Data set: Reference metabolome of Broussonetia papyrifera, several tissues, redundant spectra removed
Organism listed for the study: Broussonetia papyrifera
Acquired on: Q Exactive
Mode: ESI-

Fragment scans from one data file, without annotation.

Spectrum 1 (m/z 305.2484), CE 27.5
70.8714 (2), 78.0600 (1), 305.2484 (100)

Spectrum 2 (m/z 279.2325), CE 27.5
279.2325 (100)

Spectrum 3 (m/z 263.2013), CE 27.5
59.0136 (1), 70.0548 (3), 219.2107 (2), 263.2013 (100)

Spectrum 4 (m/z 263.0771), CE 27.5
59.0138 (100)

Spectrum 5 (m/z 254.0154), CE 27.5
61.9883 (100)

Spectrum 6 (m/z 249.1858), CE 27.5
59.0137 (2), 59.0312 (1), 93.0912 (1), 112.9858 (1), 205.1960 (1), 229.2231 (1), 231.1743 (1), 249.1857 (100)

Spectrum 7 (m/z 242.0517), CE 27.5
61.9883 (100)

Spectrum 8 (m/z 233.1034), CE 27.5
59.0138 (9), 74.9907 (7), 134.9941 (6), 149.0096 (61), 217.0721 (87), 218.0732 (4), 233.1033 (100)

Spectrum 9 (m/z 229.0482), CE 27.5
50.0420 (40), 59.0139 (71), 61.9882 (67), 65.0240 (44), 71.0135 (46), 73.0294 (43), 85.0298 (53), 87.0087 (58), 89.9682 (37), 95.0136 (51), 96.9601 (51), 97.0295 (91), 99.0091 (100), 101.0245 (40), 113.0244 (48), 115.9208 (60), 121.0516 (38), 123.0085 (72), 123.0824 (42), 144.0017 (59), 157.0975 (49), 166.9988 (45), 167.1070 (45)

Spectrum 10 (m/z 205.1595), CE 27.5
59.0136 (1), 189.1279 (2), 205.1596 (100)

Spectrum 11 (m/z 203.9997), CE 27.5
59.0138 (12), 60.0171 (5), 61.9883 (100)

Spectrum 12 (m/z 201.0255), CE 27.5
59.0138 (100), 157.0356 (7), 201.0256 (19)

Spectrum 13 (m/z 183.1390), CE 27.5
183.1390 (100)

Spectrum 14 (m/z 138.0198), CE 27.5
108.0218 (51), 138.0198 (100)

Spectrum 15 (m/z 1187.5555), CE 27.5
96.9697 (6), 152.9959 (47), 223.0013 (6), 241.0120 (14), 277.2172 (28), 315.0491 (5), 593.2733 (100), 594.2761 (8)

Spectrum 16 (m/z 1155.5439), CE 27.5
79.9573 (7), 80.9651 (36), 94.9808 (10), 152.9862 (5), 164.9861 (8), 225.0072 (16), 577.2681 (100), 578.2715 (10)

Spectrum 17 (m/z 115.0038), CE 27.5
70.6011 (13), 71.0138 (100), 115.0035 (16)

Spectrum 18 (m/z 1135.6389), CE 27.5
78.9590 (30), 152.9958 (41), 171.0063 (11), 245.0429 (49), 253.2171 (20), 481.2567 (100), 482.2605 (7)

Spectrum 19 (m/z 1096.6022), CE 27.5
79.9574 (6), 80.9652 (33), 94.9809 (9), 164.9863 (7), 225.0074 (14), 577.2686 (100), 578.2717 (8)

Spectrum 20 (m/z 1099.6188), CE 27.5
78.9591 (8), 110.9854 (5), 185.0221 (4), 277.2172 (100), 278.2206 (4), 445.2361 (66)

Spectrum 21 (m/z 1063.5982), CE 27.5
277.2176 (5), 310.2249 (5), 344.8364 (5), 549.2836 (100), 550.2887 (7), 895.9606 (6), 954.3840 (6)

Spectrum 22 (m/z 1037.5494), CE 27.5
79.9574 (6), 80.9652 (33), 94.9809 (8), 164.9861 (6), 225.0075 (14), 555.2844 (100), 556.2863 (6)

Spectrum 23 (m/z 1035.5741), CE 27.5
171.1027 (10), 211.1339 (19), 229.1444 (13), 291.1966 (6), 309.2070 (16), 327.2175 (100), 328.2208 (4), 397.1349 (4), 415.1455 (7)

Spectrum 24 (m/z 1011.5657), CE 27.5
78.9590 (25), 152.9959 (38), 171.0065 (9), 245.0431 (45), 253.2171 (20), 481.2572 (100), 482.2609 (6)
